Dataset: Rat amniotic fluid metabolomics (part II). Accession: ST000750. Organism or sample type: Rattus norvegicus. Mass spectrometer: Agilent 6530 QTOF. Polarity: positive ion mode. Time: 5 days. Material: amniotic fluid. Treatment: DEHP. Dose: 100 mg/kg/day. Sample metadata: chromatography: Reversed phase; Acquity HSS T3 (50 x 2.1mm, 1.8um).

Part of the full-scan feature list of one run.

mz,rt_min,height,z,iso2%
382.257,24.24,2.0e3,-,-
402.766,24.25,2.7e3,-,-
856.565,24.25,2.4e3,-,-
424.259,24.25,2.2e3,-,-
791.543,24.26,4.7e3,2,-
908.479,24.26,2.7e3,1,56
764.526,24.26,2.7e3,-,-
214.988,24.26,2.4e3,-,-
896.537,24.27,5.2e3,1,28
788.539,24.27,3.6e3,2,-
305.018,24.27,2.4e3,-,-
809.549,24.27,2.1e3,-,-
886.508,24.28,5.0e3,-,-
890.519,24.28,2.7e3,1,-
888.506,24.28,2.4e3,1,-
431.749,24.28,2.0e3,-,-
739.571,24.29,9.8e3,1,-
717.592,24.29,4.5e3,1,-
365.316,24.29,2.4e3,-,-
378.273,24.29,6.0e3,2,-
367.336,24.29,5.7e3,1,-
167.066,24.29,4.4e3,-,-
779.541,24.31,4.1e3,2,-
100.960,24.31,2.1e3,-,-
389.740,24.32,4.3e3,2,-
776.539,24.32,2.7e3,2,-
214.983,24.32,2.0e3,-,-
884.497,24.34,7.7e3,1,63
470.728,24.34,3.0e3,-,-
820.529,24.34,2.9e3,1,-
875.490,24.34,2.8e3,-,-
781.025,24.34,2.5e3,-,-
762.515,24.34,2.4e3,-,-
418.751,24.34,2.3e3,-,-
741.533,24.34,2.0e3,-,-
419.749,24.34,8.7e3,2,-
361.168,24.34,8.4e3,1,47
810.529,24.34,8.3e3,2,-
462.741,24.34,5.1e3,2,-
835.533,24.34,4.7e3,2,-
